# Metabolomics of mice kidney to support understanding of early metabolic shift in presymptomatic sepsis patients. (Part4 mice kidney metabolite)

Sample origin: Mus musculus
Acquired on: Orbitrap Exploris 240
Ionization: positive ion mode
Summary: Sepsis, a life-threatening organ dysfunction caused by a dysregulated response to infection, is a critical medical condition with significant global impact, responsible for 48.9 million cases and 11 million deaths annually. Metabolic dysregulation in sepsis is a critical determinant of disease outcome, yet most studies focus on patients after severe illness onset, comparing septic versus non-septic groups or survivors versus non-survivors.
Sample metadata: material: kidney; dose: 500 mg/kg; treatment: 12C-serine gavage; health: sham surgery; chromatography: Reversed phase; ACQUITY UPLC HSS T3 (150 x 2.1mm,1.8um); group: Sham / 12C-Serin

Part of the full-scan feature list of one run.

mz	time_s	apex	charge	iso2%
684.076	392	1.7e5	3	-
429.584	393	1.0e6	3	-
256.166	393	9.5e5	-	-
197.081	393	9.3e5	-	-
257.150	393	8.9e5	-	-
624.843	393	8.8e5	2	-
296.158	393	8.0e5	-	-
503.325	393	7.9e5	-	-
629.994	393	7.7e5	3	-
643.873	393	7.1e5	-	-
712.640	393	7.0e5	2	-
252.166	393	4.6e5	-	-
712.390	393	4.5e5	2	-
730.400	393	4.4e5	-	-
658.699	393	3.5e5	3	-
682.129	393	3.1e5	-	-
702.375	393	2.8e5	-	-
788.415	393	2.5e5	-	-
403.255	393	1.9e5	-	-
501.246	393	1.7e5	-	-
782.932	394	1.4e6	2	-
233.150	394	1.3e6	-	-
496.318	394	9.2e5	-	-
586.980	394	6.7e5	3	-
345.213	394	5.6e5	-	-
488.308	394	5.0e5	-	-
594.351	394	4.5e5	-	-
364.227	394	4.2e5	-	-
690.131	394	4.2e5	-	-
741.693	394	4.1e5	-	-
564.332	394	3.9e5	-	-
683.391	394	3.4e5	-	-
575.323	394	3.1e5	-	-
690.383	394	2.9e5	-	-
739.051	394	2.8e5	-	-
701.402	394	2.5e5	-	-
882.111	394	2.2e5	-	-
621.018	394	1.9e5	-	-
104.963	394	1.8e5	-	-
132.102	394	1.2e6	-	-
578.359	394	1.0e6	-	-
253.152	394	9.9e5	-	-
434.947	394	9.6e5	3	-
651.917	394	8.4e5	2	-
764.794	394	3.4e5	-	-
120.081	394	2.8e5	-	-
223.154	394	2.1e5	-	-
785.395	394	1.8e5	-	-
260.161	395	1.1e6	-	-
656.350	395	8.3e5	-	-
282.143	395	7.5e5	-	-
874.831	395	7.3e5	-	-
295.165	395	6.6e5	-	-
875.033	395	6.4e5	-	-
775.406	395	5.4e5	3	-
729.026	395	4.5e5	3	-
875.232	395	4.3e5	-	-
620.338	395	4.3e5	-	-
697.705	395	3.9e5	3	-
407.229	395	2.1e5	-	-
846.468	396	1.6e6	2	-
371.235	396	1.3e6	2	-
472.325	396	1.2e6	-	-
511.347	396	1.1e6	-	-
741.463	396	5.3e5	-	-
797.000	396	4.3e5	-	-
797.200	396	3.6e5	-	-
636.368	396	3.2e5	3	-
283.142	396	3.2e5	-	-
417.235	396	2.9e5	-	-
592.355	396	2.8e5	-	-
524.299	396	2.5e5	-	-
331.989	396	1.7e6	3	-
336.192	396	1.6e6	-	-
712.869	396	1.2e6	2	-
296.158	396	1.1e6	-	-
256.166	396	1.1e6	-	-
637.679	396	1.1e6	-	-
257.150	396	1.0e6	-	-
574.319	396	9.9e5	2	-
511.793	396	9.7e5	2	-
302.208	396	9.3e5	-	-
433.748	396	8.1e5	-	-
680.412	396	7.7e5	-	-
644.909	396	7.5e5	2	-
490.287	396	7.2e5	-	-
346.234	396	6.8e5	-	-
358.174	396	6.7e5	-	-
430.276	396	6.4e5	3	-
546.268	396	6.3e5	-	-
853.582	396	6.2e5	-	-
324.190	396	6.1e5	-	-
497.480	396	6.1e5	2	-
848.767	396	5.8e5	3	-
759.074	396	5.5e5	3	-
542.349	396	4.9e5	-	-
939.184	396	4.4e5	-	-
368.216	396	4.3e5	-	-
853.833	396	4.1e5	-	-
638.013	396	4.0e5	-	-
637.870	396	3.7e5	-	-
636.826	396	3.7e5	-	-
850.160	396	3.6e5	3	-
171.113	396	3.5e5	-	-
772.422	396	3.2e5	3	-
772.586	396	2.6e5	-	-
413.756	397	1.1e6	-	-
748.064	397	6.9e5	3	-
496.284	397	6.5e5	-	-
716.895	397	6.4e5	-	-
453.943	397	6.0e5	-	-
758.964	397	5.0e5	-	-
853.709	397	4.7e5	-	-
652.117	397	4.2e5	-	-
758.852	397	4.0e5	-	-
771.431	397	3.4e5	-	-
368.161	397	3.2e5	-	-
411.222	397	2.5e5	-	-
807.404	397	2.0e5	-	-
518.801	398	1.7e6	2	-
373.245	398	1.3e6	-	-
524.794	398	1.2e6	2	-
568.346	398	1.1e6	2	-
561.299	398	1.1e6	-	-
553.660	398	9.7e5	-	-
561.049	398	8.2e5	2	-
623.842	398	8.2e5	-	-
255.132	398	6.0e5	-	-
521.748	398	4.5e5	2	-
187.096	398	4.4e5	-	-
395.227	398	4.1e5	-	-
554.327	398	3.8e5	-	-
771.969	398	3.8e5	-	-
213.160	398	2.9e5	-	-
624.343	398	2.8e5	-	-
169.086	398	2.4e5	-	-
171.101	398	2.2e5	-	-
755.385	398	1.9e5	-	-
346.180	398	1.7e6	1	-
76.039	398	1.3e6	-	-
514.982	398	9.4e5	3	-
216.063	398	8.7e5	-	-
693.427	398	8.3e5	-	-
853.774	398	6.4e5	-	-
831.414	398	6.0e5	-	-
746.135	398	5.9e5	3	-
640.580	398	5.8e5	-	-
623.592	398	5.6e5	2	-
612.647	398	5.3e5	3	-
559.854	398	5.0e5	2	-
549.323	398	4.7e5	-	-
560.103	398	4.5e5	-	-
854.109	398	4.5e5	-	-
500.248	398	3.1e5	-	-
831.617	398	3.1e5	-	-
640.334	398	2.7e5	2	-
283.126	398	2.4e5	-	-
668.875	399	1.2e6	-	-
754.918	399	9.4e5	2	-
608.297	399	9.1e5	2	-
607.847	399	7.7e5	2	-
666.644	399	6.9e5	-	-
651.707	399	6.4e5	3	-
657.675	399	5.6e5	3	-
359.229	399	5.4e5	-	-
212.118	399	5.4e5	-	-
334.180	399	5.0e5	-	-
662.347	399	4.0e5	3	-
704.397	399	3.7e5	-	-
705.368	399	2.7e5	-	-
262.165	399	2.4e5	-	-
197.128	399	2.1e5	-	-
281.099	399	2.1e5	-	-
199.126	399	1.9e5	-	-
516.340	400	1.7e6	-	-
328.223	400	1.5e6	1	-
318.202	400	1.1e6	-	-
665.023	400	1.1e6	3	-
338.205	400	9.7e5	-	-
598.657	400	8.4e5	3	-
666.394	400	7.2e5	-	-
203.139	400	6.2e5	-	-
666.142	400	4.8e5	-	-
596.328	400	4.8e5	-	-
382.245	400	4.4e5	-	-
569.654	400	4.1e5	-	-
709.076	400	4.0e5	-	-
538.322	400	4.0e5	-	-
340.185	400	3.3e5	-	-
669.695	400	3.3e5	3	-
267.180	400	3.2e5	-	-
413.276	400	2.7e5	-	-
225.121	400	2.3e5	-	-
825.954	400	1.6e6	2	-
766.408	400	4.4e5	-	-
553.639	400	4.0e5	-	-
666.362	400	3.4e5	-	-
754.406	400	3.0e5	-	-
534.310	401	1.4e6	2	-
463.751	401	1.1e6	2	-
630.360	401	7.8e5	-	-
601.356	401	7.1e5	2	-
640.293	401	6.3e5	-	-
715.926	401	5.7e5	-	-
379.556	401	5.6e5	-	-
435.272	401	4.4e5	-	-
772.404	401	4.1e5	-	-
199.180	401	3.7e5	-	-
786.153	401	3.6e5	-	-
424.729	401	2.8e5	-	-
219.113	402	1.2e6	-	-
804.414	402	1.2e6	-	-
594.312	402	1.1e6	2	-
202.086	402	1.1e6	-	-
146.117	402	1.0e6	-	-
267.134	402	1.0e6	-	-
397.112	402	1.0e6	-	-
224.084	402	9.6e5	-	-
804.665	402	8.9e5	-	-
239.137	402	8.5e5	-	-
599.653	402	8.3e5	3	-
568.830	402	6.5e5	-	-
784.071	402	6.5e5	-	-
360.213	402	6.0e5	-	-
784.406	402	4.3e5	1	50
588.055	402	3.3e5	-	-
605.852	402	3.2e5	-	-
114.066	402	1.8e5	-	-
674.051	402	1.5e6	3	-
586.314	402	1.3e6	-	-
243.170	402	1.2e6	-	-
332.218	402	9.6e5	-	-
336.138	402	9.0e5	-	-
732.183	402	8.4e5	-	-
732.433	402	6.5e5	-	-
506.041	402	6.4e5	-	-
671.159	402	5.6e5	-	-
505.790	402	5.3e5	2	-
354.200	402	4.6e5	-	-
765.403	402	4.3e5	-	-
375.203	402	4.2e5	-	-
588.306	402	4.0e5	-	-
693.369	402	3.9e5	-	-
731.933	402	3.6e5	-	-
391.201	402	3.6e5	-	-
782.415	402	2.7e5	-	-
760.060	402	2.6e5	3	-
185.117	402	2.6e5	-	-
670.915	403	1.5e6	2	-
297.142	403	9.5e5	-	-
586.064	403	9.4e5	2	-
702.716	403	8.0e5	3	-
412.210	403	7.2e5	-	-
557.137	403	7.0e5	-	-
781.082	403	6.8e5	3	-
927.556	403	6.2e5	3	-
430.266	403	5.9e5	-	-
559.344	403	5.0e5	-	-
393.756	403	4.0e5	-	-
73.065	403	3.3e5	-	-
904.255	403	3.3e5	-	-
765.651	403	3.1e5	-	-
484.314	403	2.6e5	-	-
726.409	403	2.2e5	-	-
143.107	403	2.2e5	-	-
504.310	404	6.6e5	-	-
269.147	404	6.5e5	-	-
226.144	404	6.1e5	-	-
735.687	404	6.0e5	-	-
710.378	404	5.6e5	-	-
186.149	404	5.2e5	-	-
275.113	404	5.2e5	-	-
687.404	404	4.6e5	-	-
723.805	404	4.5e5	-	-
407.266	404	4.2e5	-	-
784.220	404	3.6e5	-	-
724.006	404	3.3e5	-	-
578.339	404	3.0e5	-	-
315.105	404	2.8e5	-	-
394.197	404	2.6e5	-	-
594.701	404	2.2e5	-	-
416.230	404	1.8e5	-	-
707.724	404	1.8e5	-	-
357.215	404	8.6e5	2	-
679.757	404	5.9e5	3	-
713.424	404	5.7e5	-	-
682.411	404	5.6e5	-	-
510.320	404	5.6e5	-	-
524.830	404	5.3e5	2	-
510.070	404	5.2e5	-	-
807.918	404	5.2e5	2	-
309.181	404	5.2e5	-	-
774.201	404	5.1e5	-	-
373.245	404	4.9e5	-	-
646.536	404	4.4e5	-	-
730.065	404	4.0e5	3	-
928.639	404	3.4e5	-	-
699.674	404	3.3e5	-	-
548.303	404	2.8e5	-	-
644.334	404	2.3e5	-	-
662.884	405	1.3e6	2	-
499.804	405	9.6e5	2	-
261.144	405	7.6e5	-	-
380.218	405	6.4e5	-	-
340.260	405	4.6e5	-	-
285.124	405	4.6e5	-	-
336.192	405	4.0e5	-	-
402.200	405	4.0e5	-	-
366.202	405	3.9e5	-	-
206.154	405	3.9e5	-	-
764.921	405	3.6e5	-	-
593.667	405	3.3e5	3	-
744.060	405	3.1e5	3	-
123.117	405	2.8e5	-	-
639.346	405	2.3e5	-	-
734.857	405	1.8e5	-	-
808.672	405	1.7e5	-	-
642.352	406	1.4e6	2	-
708.563	406	1.3e6	-	-
708.764	406	1.2e6	-	-
588.018	406	9.1e5	3	-
578.852	406	8.7e5	2	-
708.963	406	8.7e5	-	-
885.451	406	8.4e5	2	-
885.703	406	8.2e5	-	-
597.837	406	6.7e5	2	-
708.362	406	6.5e5	-	-
273.121	406	6.2e5	-	-
180.102	406	5.6e5	-	-
709.164	406	5.4e5	-	-
588.995	406	5.2e5	3	-
822.440	406	4.4e5	-	-
190.086	406	3.9e5	-	-
787.721	406	3.9e5	-	-
905.816	406	3.9e5	-	-
727.180	406	3.2e5	-	-
805.091	406	3.0e5	3	-
405.214	406	2.8e5	-	-
310.150	406	2.4e5	-	-
778.443	406	2.2e5	-	-
281.150	406	1.2e6	-	-
538.249	406	9.4e5	-	-
604.846	406	6.1e5	-	-
384.190	406	6.1e5	-	-
688.368	406	3.7e5	1	-
630.581	406	3.5e5	-	-
767.437	406	3.1e5	-	-
233.102	406	2.8e5	-	-
767.294	406	2.7e5	-	-
800.096	406	1.9e5	-	-
564.360	407	1.7e6	-	-
723.426	407	1.2e6	2	-
227.128	407	8.9e5	-	-
421.245	407	6.8e5	-	-
796.770	407	6.6e5	-	-
695.417	407	6.0e5	-	-
723.176	407	5.8e5	2	-
751.897	407	5.7e5	2	-
209.117	407	4.8e5	-	-
488.254	407	4.4e5	-	-
676.755	407	3.9e5	-	-
737.865	407	2.9e5	-	-
797.441	407	2.5e5	-	-
696.373	407	2.3e5	-	-
669.355	407	2.2e5	-	-
694.915	408	1.5e6	-	-
762.780	408	1.1e6	3	-
694.664	408	9.9e5	2	-
572.814	408	9.6e5	2	-
572.588	408	8.5e5	-	-
572.337	408	8.1e5	2	-
605.296	408	6.8e5	-	-
663.901	408	6.5e5	-	-
589.824	408	5.1e5	2	-
565.014	408	4.0e5	-	-
714.735	408	2.7e5	-	-
740.174	408	2.2e5	-	-
215.125	408	2.0e5	-	-
542.786	408	1.5e6	2	-
662.901	408	9.0e5	-	-
663.150	408	8.2e5	-	-
423.258	408	8.0e5	-	-
394.234	408	6.2e5	-	-
193.143	408	5.2e5	-	-
531.807	408	4.7e5	-	-
617.676	408	4.4e5	3	-
299.140	408	4.1e5	-	-
759.941	408	2.9e5	-	-
759.771	408	2.9e5	-	-
710.914	408	2.9e5	-	-
783.405	408	2.8e5	-	-
893.472	408	2.8e5	-	-
679.389	408	2.5e5	-	-
117.091	408	2.1e5	-	-
199.144	409	7.5e5	-	-
533.649	409	6.9e5	-	-
813.490	409	6.6e5	-	-
472.765	409	6.4e5	2	-
662.649	409	5.3e5	-	-
594.315	409	4.8e5	-	-
